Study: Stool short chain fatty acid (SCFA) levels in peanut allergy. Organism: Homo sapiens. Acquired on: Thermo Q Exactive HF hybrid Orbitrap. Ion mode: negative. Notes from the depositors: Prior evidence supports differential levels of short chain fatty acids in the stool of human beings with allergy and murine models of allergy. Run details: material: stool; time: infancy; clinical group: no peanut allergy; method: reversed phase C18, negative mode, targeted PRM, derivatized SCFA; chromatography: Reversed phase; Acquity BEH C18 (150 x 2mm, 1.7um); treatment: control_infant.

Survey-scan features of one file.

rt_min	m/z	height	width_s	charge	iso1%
4.89	199.899	1.4e4	2	-	-
4.89	332.933	7.5e3	13	-	-
4.89	154.946	6.3e3	11	-	-
4.89	310.858	6.1e3	3	-	-
4.89	301.878	5.9e3	13	-	-
4.89	216.937	4.6e3	3	-	-
4.90	379.923	1.2e4	66	-	-
4.90	332.923	1.2e4	18	-	-
4.90	384.876	8.5e3	26	-	-
4.90	234.762	7.6e3	3	-	-
4.90	166.014	7.1e3	3	-	-
4.90	362.942	7.1e3	19	-	-
4.90	243.011	6.6e3	5	-	-
4.90	434.874	5.9e3	3	-	-
4.90	265.928	5.8e3	7	-	-
4.90	347.943	5.7e3	3	-	-
4.90	209.929	4.9e3	6	-	-
4.91	174.997	2.3e4	6	-	-
4.91	235.991	1.7e4	6	-	-
4.91	181.016	1.2e4	6	-	-
4.91	165.019	9.9e3	15	-	-
4.91	207.984	7.8e3	6	-	-
4.91	190.904	7.1e3	6	-	-
4.91	395.962	6.1e3	11	-	-
4.91	220.913	4.9e3	6	-	-
4.91	209.066	4.7e3	2	-	-
4.91	227.967	6.4e3	35	-	-
4.91	401.883	6.2e3	4	-	-
4.91	264.929	6.2e3	7	-	-
4.91	213.873	5.7e3	6	-	-
4.91	162.982	5.6e3	4	-	-
4.92	174.915	2.0e4	2	-	-
4.92	334.881	7.4e3	16	-	-
4.92	295.906	6.6e3	19	-	-
4.92	438.875	6.3e3	4	-	-
4.92	433.838	6.1e3	2	-	-
4.92	188.949	5.3e3	5	-	-
4.93	192.932	8.0e3	43	-	-
4.93	240.925	5.2e3	5	-	-
4.93	155.034	4.7e3	2	-	-
4.93	199.899	2.0e4	3	-	-
4.93	365.890	1.1e4	9	-	-
4.93	171.941	7.6e3	11	-	-
4.93	186.933	7.0e3	4	-	-
4.94	158.892	6.0e3	6	-	-
4.94	166.013	5.3e3	3	-	-
4.94	305.861	5.3e3	4	-	-
4.94	323.910	6.0e3	2	-	-
4.94	387.876	5.6e3	3	-	-
4.94	165.930	4.9e3	3	-	-
4.94	236.912	6.8e3	10	-	-
4.94	163.039	6.0e3	9	-	-
4.94	186.113	6.0e3	3	-	-
4.95	169.086	6.5e3	2	-	-
4.95	301.878	5.9e3	1	-	-
4.95	391.889	5.4e3	3	-	-
4.95	218.963	6.9e3	10	-	-
4.95	226.911	6.4e3	14	-	-
4.96	180.812	9.5e3	15	-	-
4.96	234.762	7.2e3	7	-	-
4.96	155.071	5.6e3	3	-	-
4.96	341.906	5.6e3	1	-	-
4.97	180.929	1.2e4	12	-	-
4.97	366.871	5.3e3	2	-	-
4.97	379.840	5.2e3	2	-	-
4.97	435.895	5.0e3	3	-	-
4.97	168.905	8.1e3	5	-	-
4.97	213.888	6.4e3	7	-	-
4.97	376.905	5.7e3	4	-	-
4.97	433.837	5.2e3	3	-	-
4.97	296.891	5.1e3	7	-	-
4.97	363.877	5.0e3	3	-	-
4.97	270.949	4.9e3	9	-	-
4.98	242.876	6.9e3	13	-	-
4.98	438.875	6.0e3	2	-	-
4.98	272.945	6.0e3	2	-	-
4.98	174.933	5.3e3	3	-	-
4.98	174.914	2.6e4	6	-	-
4.98	237.898	8.4e3	40	-	-
4.98	154.928	6.4e3	37	-	-
4.98	352.920	6.0e3	13	-	-
4.98	481.878	5.9e3	2	-	-
4.98	185.043	5.6e3	12	-	-
4.98	270.056	8.5e3	3	-	-
4.98	268.094	7.9e3	2	-	-
4.98	271.902	7.2e3	7	-	-
4.98	292.871	5.2e3	4	-	-
4.98	248.891	4.7e3	3	-	-
4.99	240.903	5.6e3	1	-	-
4.99	430.862	9.4e3	67	-	-
4.99	166.013	6.6e3	3	-	-
4.99	244.888	5.9e3	15	-	-
4.99	230.900	5.5e3	4	-	-
4.99	323.910	5.2e3	2	-	-
4.99	305.861	5.0e3	4	-	-
4.99	284.933	4.9e3	2	-	-
5.00	282.880	9.3e3	24	-	-
5.00	180.813	8.4e3	3	-	-
5.00	255.822	6.5e3	4	-	-
5.00	324.909	6.1e3	10	-	-
5.00	447.910	5.9e3	11	-	-
5.00	400.910	5.7e3	2	-	-
5.00	190.904	5.4e3	4	-	-
5.00	383.852	5.1e3	3	-	-
5.00	199.899	1.6e4	3	-	-
5.00	237.908	7.1e3	4	-	-
5.00	309.880	6.9e3	28	-	-
5.00	213.904	6.4e3	3	-	-
5.00	344.980	5.4e3	3	-	-
5.00	177.952	4.9e3	6	-	-
5.00	211.908	4.7e3	6	-	-
5.00	249.942	4.7e3	7	-	-
5.01	360.975	7.8e3	29	-	-
5.01	198.922	5.9e3	4	-	-
5.01	181.926	5.0e3	3	-	-
5.01	184.950	4.9e3	4	-	-
5.01	300.932	4.6e3	6	-	-
5.01	294.915	4.6e3	1	-	-
5.01	226.901	6.8e3	3	-	-
5.01	166.014	6.0e3	2	-	-
5.01	278.854	5.8e3	4	-	-
5.01	220.913	5.4e3	1	-	-
5.01	159.886	5.1e3	2	-	-
5.01	237.956	4.6e3	5	-	-
5.01	173.118	6.9e3	14	-	-
5.01	356.942	6.4e3	11	-	-
5.01	204.937	5.7e3	8	-	-
5.01	385.869	4.9e3	2	-	-
5.02	366.931	7.5e3	7	-	-
5.02	243.011	6.7e3	10	-	-
5.02	240.925	6.5e3	13	-	-
5.02	158.892	6.1e3	9	-	-
5.02	384.863	6.0e3	3	-	-
5.02	264.873	5.1e3	3	-	-
5.02	199.899	1.4e4	2	-	-
5.02	168.906	9.7e3	17	-	-
5.02	332.933	6.6e3	9	-	-
5.02	363.877	5.2e3	2	-	-
5.03	336.891	5.5e3	1	-	-
5.03	174.887	4.7e3	4	-	-
5.03	360.106	1.5e4	4	-	-
5.03	259.920	6.3e3	6	-	-
5.03	163.039	5.4e3	3	-	-
5.03	419.889	5.2e3	5	-	-
5.03	488.895	4.8e3	2	-	-
5.04	174.997	2.3e4	7	-	-
5.04	168.002	1.1e4	18	-	-
5.04	445.832	5.9e3	12	-	-
5.04	289.891	5.9e3	9	-	-
5.04	216.937	5.5e3	5	-	-
5.04	264.929	4.6e3	3	-	-
5.04	235.991	1.7e4	9	-	-
5.04	181.016	1.2e4	9	-	-
5.04	207.985	8.3e3	9	-	-
5.04	274.961	7.0e3	50	-	-
5.04	226.901	6.6e3	10	-	-
5.04	460.858	5.2e3	12	-	-
5.04	169.086	5.1e3	5	-	-
5.04	151.012	5.1e3	2	-	-
5.04	249.031	4.8e3	3	-	-
5.04	213.873	4.8e3	2	-	-
5.04	198.885	4.7e3	4	-	-
5.05	169.050	7.9e3	13	-	-
5.05	237.908	6.5e3	24	-	-
5.05	186.888	5.5e3	3	-	-
5.05	308.913	5.5e3	5	-	-
5.05	433.838	5.2e3	2	-	-
5.05	250.916	5.0e3	2	-	-
5.05	290.874	6.4e3	4	-	-
5.05	353.857	6.0e3	4	-	-
5.05	192.890	4.9e3	3	-	-
5.05	288.915	5.5e3	3	-	-
5.05	154.946	5.4e3	8	-	-
5.05	303.933	5.1e3	2	-	-
5.06	260.920	5.5e3	5	-	-
5.06	360.975	6.9e3	6	-	-
5.06	236.912	6.7e3	10	-	-
5.06	376.905	5.4e3	1	-	-
5.07	199.899	1.4e4	4	-	-
5.07	339.912	8.3e3	16	-	-
5.07	354.896	6.6e3	4	-	-
5.07	324.943	5.6e3	22	-	-
5.08	155.873	7.9e3	47	-	-
5.08	292.871	5.5e3	2	-	-
5.08	434.874	5.3e3	12	-	-
5.08	166.013	7.1e3	5	-	-
5.08	281.855	6.6e3	3	-	-
5.08	230.900	6.0e3	13	-	-
5.08	177.952	5.5e3	4	-	-
5.08	488.895	5.4e3	5	-	-
5.08	355.862	5.0e3	9	-	-
5.09	311.853	6.8e3	9	-	-
5.09	414.891	5.5e3	4	-	-
5.09	365.903	5.3e3	9	-	-
5.09	363.876	4.9e3	5	-	-
5.10	190.904	6.2e3	3	-	-
5.10	196.944	5.2e3	9	-	-
5.10	240.903	5.1e3	6	-	-
5.10	284.955	6.5e3	6	-	-
5.10	169.086	5.6e3	5	-	-
5.10	422.946	5.2e3	3	-	-
5.10	174.934	5.0e3	5	-	-
5.11	323.100	7.8e3	3	-	-
5.11	456.880	5.7e3	4	-	-
5.11	225.062	5.6e3	13	-	-
5.11	341.906	4.9e3	4	-	-
5.11	174.914	2.4e4	4	-	-
5.11	400.910	7.0e3	4	-	-
5.11	300.920	5.8e3	12	-	-
5.11	483.855	5.6e3	4	-	-
5.11	234.762	5.6e3	3	-	-
5.11	182.988	5.3e3	3	-	-
5.11	159.886	5.1e3	6	-	-
5.12	199.899	1.5e4	3	-	-
5.12	228.964	7.4e3	49	-	-
5.12	464.880	6.9e3	27	-	-
5.12	475.861	6.2e3	3	-	-
5.12	226.111	5.5e3	4	-	-
5.12	166.014	7.8e3	4	-	-
5.12	197.043	7.4e3	19	-	-
5.12	161.893	6.1e3	28	-	-
5.12	249.905	5.8e3	4	-	-
5.12	296.891	5.5e3	5	-	-
5.13	264.929	5.1e3	5	-	-
5.13	365.890	1.3e4	10	-	-
5.13	183.913	6.4e3	2	-	-
5.13	207.051	5.9e3	2	-	-
5.14	303.933	6.8e3	4	-	-
5.14	438.875	6.7e3	9	-	-
5.14	194.967	6.3e3	6	-	-
5.15	282.880	7.4e3	15	-	-
5.15	187.934	7.3e3	13	-	-
5.15	356.942	6.2e3	6	-	-
5.15	344.980	5.8e3	2	-	-
5.15	156.915	7.2e3	36	-	-
5.15	354.896	5.2e3	2	-	-
5.15	220.913	5.0e3	8	-	-
5.15	356.925	4.8e3	6	-	-
5.15	264.077	2.3e4	4	-	-
5.15	411.856	7.7e3	49	-	-
5.15	236.912	5.4e3	2	-	-
5.15	391.889	5.0e3	6	-	-
5.16	181.016	1.1e4	6	-	-
5.16	243.011	6.8e3	7	-	-
5.16	433.838	6.2e3	3	-	-
5.16	249.905	5.8e3	1	-	-
5.16	447.910	5.1e3	7	-	-
5.16	213.888	5.1e3	4	-	-
5.16	321.038	1.7e4	4	-	-
5.16	301.053	1.2e4	3	-	-
5.16	264.910	5.9e3	7	-	-
5.16	240.903	5.2e3	5	-	-
5.17	360.978	2.5e4	3	-	-
5.17	174.996	2.4e4	6	-	-
5.17	235.990	1.6e4	5	-	-
5.17	348.057	1.1e4	4	-	-
5.17	389.026	6.9e3	3	-	-
5.17	323.035	6.4e3	2	-	-
5.17	151.039	5.9e3	10	-	-
5.17	389.942	5.7e3	3	-	-
5.17	204.937	5.0e3	2	-	-
5.17	461.025	1.8e4	3	-	-
5.17	377.072	1.7e4	4	-	-
5.17	467.042	1.4e4	3	-	-
5.17	397.973	1.2e4	3	-	-
5.17	294.915	5.4e3	4	-	-
5.17	194.966	4.6e3	2	-	-
5.18	359.970	2.2e4	4	-	-
5.18	362.976	1.8e4	3	-	-
5.18	475.990	1.5e4	5	-	-
5.18	400.910	7.3e3	10	-	-
5.18	164.895	5.8e3	18	-	-
5.18	414.891	5.8e3	4	-	-
5.18	430.992	5.7e3	1	-	-
5.18	408.002	2.8e4	4	-	-
5.18	199.899	1.7e4	3	-	-
5.18	361.968	1.4e4	4	-	-
5.18	361.047	9.1e3	3	-	-
5.18	259.919	6.4e3	3	-	-
5.18	384.863	6.3e3	9	-	-
5.18	296.089	5.3e3	3	-	-
5.18	216.937	5.2e3	6	-	-
5.18	270.949	4.7e3	5	-	-
5.19	265.083	1.1e4	4	-	-
5.19	244.961	6.2e3	20	-	-
5.19	171.941	6.2e3	4	-	-
5.19	387.944	8.3e3	5	-	-
5.19	186.934	6.4e3	4	-	-
5.19	271.902	5.7e3	16	-	-
5.19	280.940	5.1e3	2	-	-
5.19	278.972	6.7e3	24	-	-
5.19	155.071	5.7e3	2	-	-
5.20	166.014	6.7e3	4	-	-
5.20	334.881	6.4e3	18	-	-
5.20	195.907	6.4e3	3	-	-
5.20	154.946	5.1e3	6	-	-
5.20	185.043	5.0e3	11	-	-
5.20	332.933	6.5e3	15	-	-
5.20	359.853	6.1e3	12	-	-
5.20	181.897	5.1e3	3	-	-
5.20	401.883	5.0e3	5	-	-
5.21	460.858	5.2e3	4	-	-
5.21	190.904	4.7e3	3	-	-
5.21	344.980	5.8e3	3	-	-
5.21	177.952	5.2e3	2	-	-
5.22	309.121	1.5e4	3	-	-
5.22	418.847	6.2e3	6	-	-
5.22	208.073	4.8e3	2	-	-
5.22	237.956	5.4e3	7	-	-
5.22	165.930	5.3e3	2	-	-
5.22	488.895	5.3e3	2	-	-
5.22	214.949	4.8e3	3	-	-
5.22	482.878	4.7e3	2	-	-
5.22	265.095	4.6e3	3	-	-
5.22	174.914	2.4e4	6	-	-
5.22	235.861	1.6e4	5	-	-
5.22	280.106	1.1e4	3	-	-
5.22	159.886	5.9e3	5	-	-
5.22	193.926	5.2e3	5	-	-
5.22	336.891	4.9e3	2	-	-
5.23	180.929	1.2e4	7	-	-
5.23	219.863	5.6e3	11	-	-
5.23	226.900	5.2e3	6	-	-
5.23	224.883	5.1e3	3	-	-
5.23	301.879	4.8e3	2	-	-
5.23	347.943	4.7e3	3	-	-
5.23	423.844	7.9e3	11	-	-
5.23	180.812	7.6e3	6	-	-
5.23	290.874	5.8e3	9	-	-
5.23	169.086	5.3e3	3	-	-
5.23	201.895	5.2e3	4	-	-
5.23	411.882	4.6e3	3	-	-
5.24	199.899	1.3e4	6	-	-
5.24	228.994	6.8e3	27	-	-
5.24	174.934	5.8e3	10	-	-
5.24	276.980	5.5e3	6	-	-
5.24	166.014	5.2e3	2	-	-
5.24	256.937	4.7e3	4	-	-
5.24	242.876	7.1e3	22	-	-
5.24	272.945	5.5e3	3	-	-
5.25	181.917	1.3e4	95	-	-
5.25	365.890	1.0e4	9	-	-
5.25	183.913	1.0e4	16	-	-
5.25	168.906	9.4e3	4	-	-
5.25	180.813	9.0e3	21	-	-
5.25	438.875	7.1e3	22	-	-
5.25	376.905	6.6e3	16	-	-
5.25	250.884	6.5e3	19	-	-
5.25	318.953	6.3e3	13	-	-
5.25	453.856	5.5e3	3	-	-
5.25	226.911	5.1e3	1	-	-
5.25	327.860	5.0e3	2	-	-
5.25	255.822	4.9e3	3	-	-
5.26	172.941	2.9e4	8	-	-
5.26	360.106	1.3e4	5	-	-
5.26	276.923	7.5e3	2	-	-
5.26	263.890	6.0e3	14	-	-
5.26	363.890	5.8e3	5	-	-
5.26	363.877	6.7e3	3	-	-
5.26	447.910	5.8e3	6	-	-
5.26	249.031	4.8e3	11	-	-
5.26	200.940	4.8e3	7	-	-
5.26	179.035	4.7e3	4	-	-
5.27	475.861	5.8e3	3	-	-
5.27	171.941	6.0e3	13	-	-
5.28	331.090	6.8e3	3	-	-
5.28	318.876	5.4e3	5	-	-
5.28	422.946	5.1e3	3	-	-
5.28	481.878	5.7e3	7	-	-
5.28	190.904	5.4e3	14	-	-
5.29	282.074	1.8e4	3	-	-
5.29	332.084	1.4e4	3	-	-
5.29	166.013	6.7e3	4	-	-
5.29	325.907	6.5e3	5	-	-
5.29	295.107	5.7e3	3	-	-
5.29	430.086	1.1e4	3	-	-
5.29	224.883	5.4e3	8	-	-
5.30	424.069	7.2e3	2	-	-
5.30	390.893	5.8e3	11	-	-
5.30	483.855	5.6e3	5	-	-
5.30	324.909	5.4e3	2	-	-
5.30	284.955	5.2e3	4	-	-
5.30	288.902	5.1e3	4	-	-
5.30	207.051	5.1e3	10	-	-
5.30	395.962	5.1e3	5	-	-
5.30	201.895	4.8e3	3	-	-
5.30	173.118	6.3e3	12	-	-
5.31	204.937	7.8e3	14	-	-
5.31	303.933	6.1e3	11	-	-
5.32	226.911	6.1e3	9	-	-
5.32	310.858	5.4e3	6	-	-
5.32	301.879	5.4e3	3	-	-
5.32	174.997	2.5e4	7	-	-
5.32	235.991	1.7e4	7	-	-
5.32	181.016	1.3e4	7	-	-
5.32	207.984	7.6e3	17	-	-
5.32	354.896	6.4e3	6	-	-
5.32	289.891	5.9e3	12	-	-
5.32	162.982	5.4e3	12	-	-
5.33	199.899	1.5e4	6	-	-
